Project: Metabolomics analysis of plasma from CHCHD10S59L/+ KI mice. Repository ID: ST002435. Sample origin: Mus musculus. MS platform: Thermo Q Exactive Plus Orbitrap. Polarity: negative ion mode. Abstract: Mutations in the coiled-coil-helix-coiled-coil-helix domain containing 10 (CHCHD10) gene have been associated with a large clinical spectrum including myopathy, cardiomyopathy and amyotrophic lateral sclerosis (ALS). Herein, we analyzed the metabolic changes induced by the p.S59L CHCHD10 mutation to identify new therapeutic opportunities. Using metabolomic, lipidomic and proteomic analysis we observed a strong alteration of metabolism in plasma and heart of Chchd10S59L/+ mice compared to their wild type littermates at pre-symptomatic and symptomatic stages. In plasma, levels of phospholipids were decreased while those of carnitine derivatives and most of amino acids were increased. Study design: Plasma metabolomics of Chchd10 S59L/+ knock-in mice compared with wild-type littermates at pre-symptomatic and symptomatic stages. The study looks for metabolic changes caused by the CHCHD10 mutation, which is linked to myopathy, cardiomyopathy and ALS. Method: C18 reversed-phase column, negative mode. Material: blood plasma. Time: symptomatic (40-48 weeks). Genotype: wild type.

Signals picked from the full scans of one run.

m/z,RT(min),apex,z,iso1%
712.442,13.98,7.6e5,1,37
449.328,13.98,4.8e5,1,37
524.337,13.98,2.2e5,-,-
683.434,13.98,1.9e5,-,-
680.415,13.98,3.0e5,1,39
726.421,13.98,2.0e5,-,-
382.146,13.99,4.5e5,1,35
740.437,13.99,4.0e5,1,44
309.205,14.00,2.8e5,-,-
265.148,14.00,9.2e5,-,-
520.911,14.00,8.2e5,1,14
351.149,14.00,4.6e5,1,19
192.928,14.00,3.8e5,-,-
184.915,14.00,3.1e5,-,-
512.416,14.00,2.7e5,-,-
429.195,14.00,2.7e5,-,-
433.336,14.00,2.0e5,-,-
452.923,14.01,1.3e6,1,13
256.156,14.01,9.4e5,1,14
61.987,14.01,8.8e5,-,-
224.129,14.01,8.2e5,1,14
225.124,14.01,7.3e5,1,13
582.881,14.01,6.6e5,-,-
133.922,14.01,5.9e5,-,-
588.898,14.01,5.2e5,-,-
145.923,14.01,4.7e5,-,-
365.247,14.01,3.6e5,1,29
279.128,14.01,3.5e5,-,-
650.869,14.01,3.4e5,-,-
417.341,14.01,3.3e5,-,-
421.227,14.01,3.0e5,1,23
171.946,14.01,2.8e5,-,-
327.164,14.01,2.7e5,-,-
323.190,14.01,2.7e5,-,-
118.932,14.01,2.6e5,-,-
644.852,14.01,2.5e5,-,-
149.027,14.01,2.3e5,-,-
225.061,14.01,2.2e5,-,-
249.964,14.01,2.2e5,-,-
190.928,14.01,2.0e5,-,-
535.386,14.01,8.6e5,1,36
110.975,14.01,8.1e5,-,-
301.218,14.01,8.0e5,1,23
271.228,14.01,6.5e5,1,19
226.966,14.01,5.7e5,-,-
380.190,14.01,5.3e5,1,30
221.947,14.01,4.2e5,-,-
102.956,14.01,4.1e5,-,-
293.180,14.01,3.6e5,-,-
299.223,14.01,2.5e5,-,-
412.193,14.01,2.0e5,-,-
114.989,14.01,1.9e5,-,-
309.175,14.02,7.1e5,1,22
362.941,14.02,4.0e5,-,-
549.402,14.02,3.4e5,-,-
101.923,14.02,2.9e5,-,-
576.864,14.02,2.5e5,-,-
142.928,14.02,2.2e5,-,-
238.932,14.02,2.2e5,-,-
118.926,14.02,7.1e5,-,-
304.914,14.02,4.8e5,-,-
396.891,14.02,3.8e5,3,74
328.904,14.02,3.3e5,-,-
508.877,14.02,3.3e5,-,-
372.902,14.02,3.2e5,-,-
307.159,14.02,3.0e5,-,-
275.169,14.02,2.9e5,-,-
401.310,14.02,2.8e5,-,-
325.169,14.02,1.9e5,-,-
158.978,14.03,1.1e6,-,-
446.906,14.03,1.1e6,1,9
391.289,14.03,1.0e6,1,25
514.894,14.03,9.0e5,1,14
516.280,14.03,7.9e5,-,-
339.148,14.03,2.6e5,-,-
656.886,14.03,2.5e5,-,-
178.948,14.03,2.5e5,-,-
100.925,14.03,1.2e6,1,11
511.412,14.03,7.7e5,-,-
146.960,14.03,4.7e5,-,-
97.930,14.03,4.5e5,-,-
440.889,14.03,3.4e5,-,-
489.362,14.03,3.2e5,-,-
327.127,14.03,2.2e5,-,-
431.319,14.03,2.1e5,-,-
134.894,14.04,4.8e5,-,-
294.954,14.04,3.0e5,-,-
100.932,14.04,8.0e5,-,-
517.284,14.04,3.6e5,-,-
101.023,14.04,2.7e5,-,-
719.251,14.04,2.5e5,-,-
173.925,14.04,3.4e5,-,-
786.235,14.05,3.3e5,1,26
800.396,14.05,2.3e5,-,-
159.946,14.05,1.9e5,-,-
485.396,14.05,7.4e5,1,31
718.248,14.05,6.0e5,-,-
644.243,14.05,3.5e5,1,33
391.263,14.05,3.1e5,-,-
136.891,14.05,1.9e5,-,-
401.291,14.06,1.2e6,1,26
571.342,14.06,3.4e5,1,56
299.259,14.06,2.9e5,-,-
132.867,14.06,2.1e5,-,-
417.263,14.06,2.8e5,1,16
712.231,14.06,2.6e5,-,-
217.952,14.06,2.0e5,-,-
732.408,14.07,5.7e5,1,42
690.400,14.07,3.1e5,-,-
555.350,14.08,5.9e5,-,-
676.420,14.08,2.9e5,1,42
622.335,14.08,3.1e5,1,34
187.941,14.08,2.3e5,-,-
341.143,14.10,9.2e5,1,20
164.926,14.10,2.7e5,-,-
285.208,14.11,5.6e5,1,20
370.146,14.11,2.7e5,1,26
371.176,14.11,2.4e5,-,-
241.217,14.11,3.5e5,1,20
309.205,14.11,2.9e5,-,-
766.453,14.12,2.5e5,1,46
660.350,14.13,2.4e5,1,31
802.562,14.13,1.9e5,-,-
313.239,14.13,3.9e5,-,-
299.223,14.14,3.2e5,-,-
427.158,14.15,7.3e5,-,-
531.196,14.15,6.2e5,1,32
457.192,14.15,5.6e5,1,25
695.435,14.15,3.0e5,-,-
655.474,14.15,3.0e5,1,52
677.456,14.15,2.4e5,1,48
457.318,14.15,2.1e5,-,-
593.166,14.15,2.1e5,1,45
525.179,14.16,3.2e5,1,38
599.184,14.16,2.8e5,1,42
456.162,14.16,2.4e5,-,-
794.445,14.16,2.5e5,1,45
514.167,14.16,2.0e5,-,-
526.352,14.17,9.6e5,-,-
694.431,14.17,6.0e5,-,-
428.162,14.17,2.5e5,-,-
433.191,14.18,4.3e5,1,30
572.293,14.18,2.1e5,-,-
653.456,14.18,2.0e5,-,-
569.166,14.18,1.9e5,-,-
439.208,14.18,1.2e6,1,25
403.159,14.18,9.7e5,1,27
507.196,14.18,4.3e5,1,30
527.355,14.18,3.1e5,1,21
501.179,14.18,2.6e5,1,32
480.310,14.18,5.9e5,-,-
575.184,14.18,2.7e5,-,-
299.260,14.20,9.5e5,1,24
419.317,14.20,5.7e5,1,28
455.211,14.20,4.9e5,1,29
635.527,14.20,6.0e5,1,44
690.436,14.20,4.8e5,1,38
391.263,14.20,3.3e5,1,39
367.247,14.20,2.1e5,-,-
559.474,14.21,3.8e5,1,38
649.444,14.21,7.1e5,1,44
325.239,14.21,6.6e5,1,19
581.456,14.21,6.1e5,1,47
717.432,14.21,4.3e5,1,55
477.179,14.22,1.2e6,1,23
551.183,14.22,8.4e5,1,27
545.166,14.22,6.1e5,1,20
643.426,14.22,5.0e5,1,43
619.171,14.22,4.2e5,1,18
377.164,14.22,3.9e5,1,17
711.414,14.22,3.8e5,1,44
704.416,14.22,3.6e5,1,30
785.419,14.22,2.6e5,1,36
661.399,14.22,2.5e5,1,32
779.402,14.22,2.2e5,1,45
393.214,14.22,2.3e5,1,41
461.201,14.22,2.2e5,-,-
687.158,14.22,2.1e5,1,32
102.956,14.22,4.5e5,-,-
100.932,14.22,2.0e5,-,-
117.918,14.24,1.2e6,-,-
466.167,14.24,3.2e5,1,41
613.154,14.24,3.5e5,1,24
331.123,14.24,2.7e5,1,16
571.290,14.26,6.4e5,-,-
100.925,14.26,3.9e5,-,-
354.302,14.26,3.6e5,1,20
580.363,14.26,3.0e5,1,38
100.932,14.27,6.7e5,-,-
408.161,14.27,2.6e5,-,-
684.411,14.28,3.6e5,1,39
650.869,14.28,2.0e5,-,-
429.302,14.28,2.0e5,1,45
100.932,14.29,2.4e5,-,-
433.333,14.29,8.4e5,1,34
514.894,14.29,4.4e5,-,-
588.899,14.30,2.6e5,-,-
854.568,14.30,4.6e5,1,26
706.431,14.30,2.6e5,-,-
115.932,14.31,2.9e5,-,-
